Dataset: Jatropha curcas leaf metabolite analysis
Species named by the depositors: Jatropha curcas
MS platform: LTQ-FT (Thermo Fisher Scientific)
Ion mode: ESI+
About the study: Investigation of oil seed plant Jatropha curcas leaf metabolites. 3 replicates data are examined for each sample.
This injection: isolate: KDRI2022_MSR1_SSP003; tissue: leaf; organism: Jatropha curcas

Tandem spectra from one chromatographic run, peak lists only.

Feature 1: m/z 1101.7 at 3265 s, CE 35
339.3 79 / 485.3 173 / 486.2 85 / 504.4 36 / 514.4 43 / 607.3 99 / 632.3 37 / 647.4 250 /
665.3 999 / 891.4 78 / 892.3 81 / 970.5 40 / 988.4 45 / 1043.5 196 / 1073.5 32 / 1083.6 312

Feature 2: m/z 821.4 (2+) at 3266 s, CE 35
478.3 260 / 583.4 202 / 648.5 185 / 659.7 142 / 668.5 605 / 673.9 141 / 677.2 355 / 682.5 675 /
724.8 159 / 733.6 369 / 738.8 412 / 791.0 157 / 799.0 283 / 804.2 539 / 804.9 185 / 812.7 999 /
813.5 153 / 1042.5 138 / 1059.4 166 / 1070.5 165 / 1133.5 309 / 1169.5 388 / 1170.5 162 / 1226.4 468 /
1227.5 180 / 1246.6 390 / 1247.7 233 / 1363.7 139

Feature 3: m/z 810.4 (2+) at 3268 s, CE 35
666.1 166 / 680.0 559 / 722.6 185 / 727.7 47 / 736.5 999 / 788.1 192 / 793.4 89 / 994.5 47 /
1065.5 89 / 1164.5 222 / 1165.6 74 / 1221.5 92 / 1222.7 32

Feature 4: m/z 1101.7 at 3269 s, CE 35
339.1 50 / 485.3 172 / 486.2 81 / 504.3 62 / 514.3 34 / 607.2 86 / 632.1 31 / 647.4 273 /
665.3 999 / 745.3 41 / 891.4 58 / 892.3 64 / 970.4 34 / 1043.4 182 / 1083.7 281

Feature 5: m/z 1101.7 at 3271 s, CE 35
339.2 34 / 391.1 61 / 485.2 125 / 486.2 57 / 504.4 94 / 607.3 87 / 647.3 263 / 665.3 999 /
665.9 65 / 745.3 35 / 778.7 75 / 875.0 44 / 891.3 44 / 892.4 49 / 970.4 32 / 1043.4 227 /
1073.5 54 / 1083.5 294

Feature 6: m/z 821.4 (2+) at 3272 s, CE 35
396.2 110 / 478.3 206 / 583.4 117 / 648.4 165 / 668.6 491 / 673.7 120 / 676.9 180 / 682.4 742 /
691.6 134 / 702.2 166 / 724.9 151 / 725.6 165 / 734.2 172 / 738.8 258 / 739.6 201 / 799.5 199 /
804.2 527 / 805.0 228 / 812.7 999 / 813.5 235 / 1133.6 204 / 1134.6 128 / 1169.5 352 / 1170.5 198 /
1226.6 356 / 1227.5 144 / 1246.6 363 / 1247.7 195

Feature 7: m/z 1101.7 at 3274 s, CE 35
339.3 46 / 485.3 180 / 486.3 72 / 504.3 32 / 607.3 80 / 647.4 280 / 665.3 999 / 859.4 32 /
891.4 49 / 892.4 58 / 970.5 60 / 988.6 37 / 1043.4 214 / 1073.5 37 / 1083.6 334

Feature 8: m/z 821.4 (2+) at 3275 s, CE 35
478.3 197 / 577.3 153 / 583.4 130 / 668.6 569 / 673.8 136 / 677.1 199 / 682.6 693 / 690.7 167 /
691.7 135 / 702.1 141 / 725.0 306 / 733.6 246 / 739.0 372 / 799.2 245 / 800.1 127 / 804.2 488 /
805.1 221 / 812.8 999 / 813.6 177 / 962.4 196 / 1133.6 385 / 1134.5 195 / 1169.5 358 / 1170.5 213 /
1226.5 336 / 1227.5 322 / 1246.6 294 / 1247.7 190

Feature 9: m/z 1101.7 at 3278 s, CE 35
339.2 46 / 357.3 35 / 485.3 165 / 486.4 89 / 504.3 50 / 536.2 37 / 607.4 93 / 632.3 43 /
647.4 325 / 665.3 999 / 745.4 39 / 834.3 44 / 891.4 83 / 892.3 44 / 970.5 37 / 988.6 43 /
1043.5 204 / 1083.6 333

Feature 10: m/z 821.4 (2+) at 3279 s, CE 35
396.3 162 / 478.2 201 / 577.3 293 / 648.3 246 / 668.4 597 / 676.8 188 / 682.2 999 / 682.9 225 /
690.8 241 / 702.2 219 / 724.8 231 / 730.3 231 / 733.6 377 / 739.1 597 / 796.0 156 / 798.9 173 /
799.6 215 / 803.8 269 / 804.4 418 / 812.7 974 / 813.6 174 / 1133.6 509 / 1169.4 409 / 1170.4 253 /
1226.5 442 / 1227.6 362 / 1246.6 460 / 1247.7 250

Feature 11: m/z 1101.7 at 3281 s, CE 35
339.1 44 / 391.3 36 / 485.3 123 / 486.3 68 / 607.4 116 / 647.4 276 / 665.3 999 / 891.4 48 /
892.4 71 / 970.5 47 / 988.4 33 / 1043.4 162 / 1083.7 288

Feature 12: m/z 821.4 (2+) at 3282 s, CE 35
478.3 280 / 648.4 185 / 668.3 427 / 669.0 193 / 676.8 231 / 682.3 674 / 682.9 236 / 690.7 276 /
702.1 224 / 725.4 166 / 733.6 249 / 738.7 262 / 739.4 200 / 799.2 401 / 803.7 226 / 804.4 546 /
805.1 218 / 812.7 999 / 813.5 167 / 1059.4 154 / 1070.5 166 / 1133.6 340 / 1169.5 396 / 1170.5 245 /
1226.5 451 / 1227.6 283 / 1246.6 455 / 1247.7 248

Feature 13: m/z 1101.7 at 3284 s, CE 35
339.1 70 / 485.2 209 / 486.3 69 / 504.1 34 / 598.4 31 / 607.3 103 / 632.4 35 / 647.3 243 /
664.7 62 / 665.4 999 / 745.2 42 / 834.4 35 / 891.5 65 / 892.4 83 / 970.4 76 / 988.4 52 /
1043.3 195 / 1083.7 269

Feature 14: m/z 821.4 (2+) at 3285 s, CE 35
396.3 199 / 478.2 241 / 648.4 170 / 668.5 535 / 673.7 173 / 676.9 318 / 682.6 999 / 690.8 163 /
701.8 192 / 725.0 193 / 733.4 323 / 734.0 158 / 739.0 458 / 790.9 142 / 799.2 173 / 804.2 575 /
805.0 182 / 812.7 881 / 813.6 191 / 962.5 154 / 1070.5 153 / 1133.6 247 / 1169.4 403 / 1170.5 176 /
1226.6 342 / 1227.6 225 / 1246.6 353 / 1247.6 204

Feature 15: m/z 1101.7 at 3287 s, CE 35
339.1 63 / 485.3 143 / 486.3 59 / 504.3 37 / 607.3 98 / 632.3 41 / 647.3 284 / 665.3 999 /
745.3 36 / 891.6 48 / 892.4 56 / 988.5 36 / 1043.4 248 / 1083.7 295

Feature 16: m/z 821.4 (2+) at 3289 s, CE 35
478.3 195 / 583.4 134 / 648.4 152 / 660.2 149 / 668.5 602 / 677.0 285 / 682.5 761 / 690.8 194 /
702.1 186 / 724.9 161 / 733.6 257 / 739.0 409 / 790.6 143 / 798.8 130 / 804.2 526 / 805.0 131 /
812.7 999 / 813.5 143 / 962.5 150 / 1070.4 179 / 1133.5 295 / 1134.5 193 / 1169.5 348 / 1170.5 166 /
1226.5 486 / 1227.6 223 / 1246.6 375 / 1247.6 215

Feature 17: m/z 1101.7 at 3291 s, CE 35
339.2 44 / 391.3 34 / 485.3 136 / 486.3 82 / 504.3 46 / 607.3 69 / 632.4 46 / 647.4 268 /
665.3 999 / 891.4 88 / 892.4 62 / 970.4 61 / 1043.5 205 / 1083.5 285

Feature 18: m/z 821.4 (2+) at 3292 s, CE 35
396.3 238 / 478.3 320 / 583.4 250 / 648.4 262 / 668.3 599 / 669.0 460 / 677.1 426 / 682.3 975 /
683.0 575 / 691.1 333 / 693.4 273 / 702.1 243 / 725.1 486 / 733.7 327 / 739.1 696 / 804.2 782 /
805.1 268 / 812.5 731 / 813.2 999 / 962.6 262 / 1070.5 249 / 1133.6 362 / 1169.5 589 / 1170.5 254 /
1226.5 660 / 1227.6 338 / 1246.6 372 / 1247.7 333

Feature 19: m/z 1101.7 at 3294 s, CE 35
339.3 76 / 391.3 37 / 485.3 176 / 486.3 86 / 504.3 34 / 607.4 84 / 647.3 251 / 665.4 999 /
745.4 30 / 859.5 30 / 891.4 68 / 892.4 56 / 970.6 43 / 988.5 35 / 1043.5 190 / 1083.6 282

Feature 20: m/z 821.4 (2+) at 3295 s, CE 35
478.3 259 / 583.4 175 / 648.5 211 / 668.2 415 / 668.9 303 / 677.1 448 / 682.5 999 / 690.9 359 /
693.3 177 / 724.8 212 / 733.3 235 / 738.9 420 / 739.5 261 / 771.1 179 / 798.9 179 / 803.8 259 /
804.6 707 / 812.3 467 / 812.9 863 / 1070.4 194 / 1133.5 439 / 1134.5 178 / 1169.5 347 / 1170.6 238 /
1226.5 562 / 1227.6 321 / 1246.6 554 / 1247.6 245

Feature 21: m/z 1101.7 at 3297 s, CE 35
339.1 54 / 372.4 37 / 485.3 148 / 486.3 55 / 504.3 42 / 607.4 106 / 647.4 217 / 665.3 999 /
859.4 48 / 891.4 77 / 892.4 52 / 970.6 42 / 1043.5 162 / 1083.6 292

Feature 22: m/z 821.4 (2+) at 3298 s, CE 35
396.4 131 / 421.3 125 / 478.2 235 / 648.4 140 / 668.5 602 / 673.8 157 / 676.9 174 / 680.5 127 /
682.5 999 / 690.9 213 / 725.0 258 / 733.6 173 / 739.1 367 / 799.0 201 / 803.6 120 / 804.4 514 /
812.4 362 / 813.1 879 / 962.6 121 / 1070.5 161 / 1133.5 242 / 1134.5 193 / 1169.5 357 / 1170.5 189 /
1226.5 385 / 1227.5 271 / 1246.6 393 / 1247.7 174

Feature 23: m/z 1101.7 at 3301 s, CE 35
339.1 59 / 391.3 31 / 485.2 151 / 486.3 73 / 504.2 56 / 514.4 45 / 598.5 30 / 607.2 112 /
647.4 261 / 665.3 999 / 745.3 39 / 891.4 49 / 892.5 79 / 988.6 49 / 1043.4 194 / 1083.6 266

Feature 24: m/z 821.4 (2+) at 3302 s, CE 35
396.3 252 / 478.3 335 / 583.4 309 / 648.3 312 / 668.3 428 / 669.0 205 / 676.9 299 / 682.4 999 /
690.8 372 / 702.0 391 / 725.0 283 / 733.3 209 / 734.1 265 / 739.0 631 / 799.2 461 / 804.1 557 /
804.9 330 / 812.4 588 / 813.0 811 / 962.5 320 / 1070.5 242 / 1133.5 476 / 1134.4 232 / 1169.5 631 /
1170.7 295 / 1226.5 614 / 1227.5 316 / 1246.6 550

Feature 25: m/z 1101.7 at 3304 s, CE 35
339.3 35 / 485.3 171 / 486.3 63 / 504.3 46 / 607.2 94 / 632.4 34 / 647.3 267 / 665.3 999 /
745.4 40 / 891.4 41 / 892.4 58 / 1043.5 186 / 1083.6 279

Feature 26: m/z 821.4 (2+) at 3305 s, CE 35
396.1 174 / 478.3 228 / 577.3 161 / 583.4 129 / 648.5 161 / 668.3 435 / 669.0 256 / 677.1 218 /
682.5 794 / 690.8 145 / 693.7 165 / 702.0 227 / 725.0 399 / 734.0 135 / 739.1 397 / 792.1 149 /
799.1 324 / 804.3 520 / 805.0 166 / 812.7 999 / 1133.5 303 / 1134.6 171 / 1169.5 400 / 1170.6 169 /
1226.5 606 / 1227.5 263 / 1246.6 442 / 1247.7 171

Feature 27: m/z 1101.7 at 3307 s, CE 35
339.1 35 / 485.2 146 / 486.3 77 / 607.4 98 / 632.4 38 / 647.3 265 / 665.3 999 / 745.5 38 /
891.4 79 / 892.4 58 / 970.5 51 / 1043.4 192 / 1083.7 324

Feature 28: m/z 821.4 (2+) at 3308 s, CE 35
396.3 229 / 478.3 284 / 583.4 160 / 631.5 161 / 668.2 458 / 669.0 340 / 676.9 225 / 682.5 999 /
691.0 282 / 701.9 284 / 725.1 274 / 733.6 217 / 739.1 570 / 747.4 253 / 799.1 283 / 804.5 633 /
812.3 627 / 813.0 874 / 962.5 259 / 1070.5 168 / 1133.6 524 / 1134.6 167 / 1169.6 456 / 1170.5 283 /
1226.4 444 / 1227.5 303 / 1246.6 513 / 1247.6 329

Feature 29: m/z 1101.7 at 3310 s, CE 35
339.3 41 / 485.3 164 / 486.2 98 / 504.3 41 / 607.2 77 / 632.3 33 / 647.3 232 / 665.3 999 /
745.4 32 / 891.4 52 / 892.4 40 / 970.3 32 / 988.3 41 / 1042.9 30 / 1043.6 132 / 1083.6 253

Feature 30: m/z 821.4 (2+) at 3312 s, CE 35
396.2 155 / 478.2 234 / 583.3 119 / 648.4 195 / 668.5 431 / 669.5 132 / 674.1 148 / 677.0 206 /
682.5 837 / 691.0 257 / 691.9 112 / 702.1 244 / 725.1 260 / 733.5 320 / 738.9 467 / 799.1 190 /
804.3 465 / 805.1 222 / 812.7 999 / 813.6 461 / 962.5 240 / 1133.5 292 / 1169.5 321 / 1170.6 183 /
1226.5 378 / 1227.5 204 / 1246.7 347 / 1247.6 192

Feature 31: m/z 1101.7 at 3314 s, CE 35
339.2 57 / 485.3 178 / 486.3 84 / 504.4 75 / 514.3 37 / 536.2 45 / 598.5 33 / 607.2 131 /
619.2 32 / 632.5 34 / 647.3 324 / 665.2 999 / 745.3 31 / 834.3 40 / 891.4 46 / 892.4 75 /
970.6 72 / 1043.5 220 / 1073.6 42 / 1083.6 271

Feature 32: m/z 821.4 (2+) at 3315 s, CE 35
396.4 185 / 478.3 214 / 648.4 215 / 668.5 554 / 677.0 215 / 682.3 567 / 690.9 268 / 701.9 186 /
725.1 346 / 733.5 316 / 739.0 426 / 747.1 152 / 771.2 162 / 798.9 163 / 804.2 615 / 805.0 183 /
812.6 999 / 813.5 134 / 962.5 199 / 1070.5 159 / 1133.6 356 / 1134.5 157 / 1169.5 492 / 1170.7 181 /
1226.5 537 / 1227.6 216 / 1246.6 334 / 1247.5 205

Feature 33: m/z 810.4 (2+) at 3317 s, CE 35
666.0 146 / 680.0 521 / 722.7 145 / 727.7 63 / 736.5 999 / 787.9 114 / 788.5 63 / 793.5 61 /
994.4 39 / 1065.4 76 / 1066.5 35 / 1164.5 182 / 1165.5 77 / 1221.5 86 / 1222.7 35

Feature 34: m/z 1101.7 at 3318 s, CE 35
339.2 50 / 391.3 34 / 485.3 162 / 486.3 54 / 504.3 42 / 607.4 98 / 632.4 43 / 647.3 304 /
665.3 999 / 859.4 31 / 874.9 41 / 891.3 65 / 892.4 74 / 988.5 54 / 1043.4 225 / 1083.1 51 /
1083.7 295

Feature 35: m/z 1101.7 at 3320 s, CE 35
339.2 52 / 391.4 31 / 485.3 156 / 486.3 70 / 504.2 49 / 536.3 33 / 598.4 32 / 607.3 75 /
637.4 31 / 647.3 252 / 665.3 999 / 834.3 35 / 875.6 30 / 891.6 45 / 892.4 39 / 988.5 40 /
1043.5 165 / 1083.6 243

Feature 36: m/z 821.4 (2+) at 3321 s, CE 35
478.3 230 / 648.3 162 / 660.3 140 / 668.7 804 / 677.0 179 / 680.5 134 / 682.5 842 / 690.7 150 /
691.4 194 / 725.0 212 / 733.6 221 / 739.0 353 / 799.1 189 / 803.8 258 / 804.6 451 / 812.8 999 /
813.5 315 / 962.6 148 / 1070.4 151 / 1133.6 261 / 1134.6 164 / 1141.5 132 / 1169.4 347 / 1170.6 228 /
1226.5 410 / 1227.6 244 / 1246.6 358 / 1247.6 167

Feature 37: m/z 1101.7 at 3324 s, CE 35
339.2 62 / 372.2 30 / 391.3 33 / 485.3 163 / 486.2 48 / 504.3 50 / 607.2 118 / 632.4 35 /
647.3 212 / 665.3 999 / 891.5 45 / 892.4 86 / 970.4 59 / 988.4 33 / 1043.5 166 / 1073.4 37 /
1083.6 310

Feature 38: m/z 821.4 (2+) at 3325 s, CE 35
396.2 160 / 478.3 292 / 577.3 154 / 668.3 479 / 669.0 223 / 676.8 198 / 682.2 490 / 683.0 480 /
691.0 302 / 702.2 200 / 725.0 258 / 733.6 303 / 738.8 419 / 739.7 164 / 799.4 186 / 804.3 470 /
805.1 219 / 812.5 409 / 813.1 999 / 962.6 193 / 1133.5 472 / 1134.5 265 / 1169.5 429 / 1170.5 223 /
1226.6 640 / 1227.6 316 / 1246.6 379 / 1247.7 279

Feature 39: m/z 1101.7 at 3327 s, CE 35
339.3 58 / 485.3 184 / 486.3 65 / 504.3 42 / 598.1 34 / 607.2 81 / 632.3 32 / 647.3 280 /
665.3 999 / 891.4 61 / 892.3 89 / 970.4 52 / 1043.5 144 / 1083.7 266

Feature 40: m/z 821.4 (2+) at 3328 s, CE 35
396.2 259 / 478.3 197 / 583.4 214 / 648.3 190 / 668.5 619 / 676.9 174 / 682.3 717 / 683.0 202 /
690.9 244 / 693.3 147 / 725.1 293 / 733.5 347 / 739.0 460 / 804.2 823 / 805.0 181 / 812.7 999 /
813.4 190 / 962.5 173 / 1059.4 225 / 1070.5 183 / 1133.5 267 / 1141.6 197 / 1169.5 383 / 1170.6 163 /
1226.5 530 / 1227.4 214 / 1246.6 508 / 1247.6 212

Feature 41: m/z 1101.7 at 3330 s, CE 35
339.2 55 / 485.3 201 / 486.3 74 / 504.1 42 / 607.3 82 / 647.3 236 / 665.3 999 / 891.4 43 /
892.5 77 / 970.4 54 / 988.5 55 / 1043.4 233 / 1083.7 277

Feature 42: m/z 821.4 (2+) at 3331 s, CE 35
396.2 187 / 478.3 256 / 577.2 183 / 648.4 212 / 659.8 156 / 668.6 592 / 677.0 281 / 682.3 621 /
683.0 198 / 690.7 151 / 693.6 187 / 725.1 251 / 733.4 224 / 738.8 214 / 798.9 159 / 799.5 169 /
804.1 459 / 804.9 235 / 812.7 999 / 1070.4 170 / 1133.6 323 / 1134.5 193 / 1169.5 436 / 1170.6 218 /
1226.6 459 / 1227.6 300 / 1246.5 325 / 1247.6 219

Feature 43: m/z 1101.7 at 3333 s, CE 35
339.2 46 / 485.5 153 / 486.4 79 / 607.4 50 / 632.3 51 / 647.3 252 / 665.4 999 / 745.5 36 /
891.5 57 / 892.2 64 / 970.4 44 / 1043.5 111 / 1083.6 228

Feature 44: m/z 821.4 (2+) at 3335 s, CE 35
396.2 153 / 421.3 169 / 478.3 184 / 660.0 158 / 668.3 322 / 669.0 269 / 676.9 198 / 682.2 747 /
683.0 284 / 691.0 287 / 693.4 185 / 733.4 203 / 738.8 423 / 792.0 167 / 799.1 333 / 803.8 154 /
804.6 540 / 812.8 999 / 813.5 259 / 962.5 210 / 1133.5 313 / 1134.6 213 / 1169.6 509 / 1170.5 226 /
1226.7 493 / 1227.7 230 / 1246.6 453 / 1247.6 307

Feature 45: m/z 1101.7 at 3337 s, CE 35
339.3 61 / 485.3 114 / 486.2 71 / 536.0 43 / 607.3 97 / 647.3 229 / 665.3 999 / 891.4 49 /
892.4 47 / 970.6 51 / 1043.4 194 / 1083.7 260

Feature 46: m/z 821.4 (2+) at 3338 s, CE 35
396.3 187 / 648.3 214 / 660.1 169 / 668.6 651 / 676.7 147 / 677.4 166 / 680.5 140 / 682.5 539 /
690.8 170 / 702.2 270 / 725.1 261 / 733.7 255 / 738.8 256 / 739.7 199 / 799.0 163 / 800.2 183 /
804.2 423 / 805.0 346 / 812.8 999 / 813.5 288 / 962.5 158 / 1133.5 362 / 1169.6 275 / 1170.5 251 /
1226.5 468 / 1227.6 227 / 1246.5 315 / 1247.6 194

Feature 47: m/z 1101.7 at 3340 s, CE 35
339.2 58 / 485.3 177 / 486.4 69 / 504.2 65 / 598.4 50 / 607.3 88 / 632.5 31 / 647.3 285 /
665.4 999 / 745.4 37 / 891.4 83 / 892.3 75 / 970.4 54 / 988.4 69 / 1043.4 230 / 1073.5 31 /
1083.6 289

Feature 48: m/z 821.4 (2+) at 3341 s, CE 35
396.2 136 / 478.3 181 / 648.3 193 / 668.5 529 / 673.9 118 / 677.2 204 / 682.3 323 / 682.9 205 /
701.9 117 / 702.6 113 / 725.1 204 / 733.7 225 / 738.8 200 / 739.4 163 / 791.2 115 / 799.1 207 /
804.3 343 / 805.0 225 / 812.7 999 / 813.5 219 / 1133.5 246 / 1134.5 161 / 1141.5 104 / 1169.5 199 /
1170.6 151 / 1226.6 351 / 1246.6 206 / 1247.6 202

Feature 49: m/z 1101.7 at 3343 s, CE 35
339.1 83 / 357.2 34 / 391.4 53 / 485.3 193 / 486.2 74 / 504.3 60 / 514.1 34 / 536.3 45 /
598.1 46 / 607.2 141 / 632.0 33 / 637.4 37 / 647.3 270 / 665.3 999 / 891.2 97 / 892.3 79 /
988.4 50 / 1043.4 252 / 1083.6 233

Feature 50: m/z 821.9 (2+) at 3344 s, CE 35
396.3 182 / 421.3 188 / 478.2 293 / 577.4 164 / 648.5 160 / 668.6 677 / 677.2 264 / 682.3 883 /
683.0 427 / 690.8 221 / 724.8 296 / 733.8 389 / 739.0 477 / 748.0 173 / 799.1 205 / 804.2 562 /
805.1 434 / 812.7 999 / 813.5 455 / 962.5 236 / 1133.5 408 / 1134.5 248 / 1169.5 374 / 1170.5 284 /
1226.5 474 / 1227.6 279 / 1246.6 367 / 1247.5 272

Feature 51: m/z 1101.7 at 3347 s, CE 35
339.2 52 / 485.3 138 / 486.3 53 / 514.2 35 / 598.3 33 / 607.2 99 / 647.4 224 / 665.3 999 /
745.9 31 / 891.4 57 / 892.4 57 / 970.5 37 / 988.3 33 / 1043.4 187 / 1083.5 283
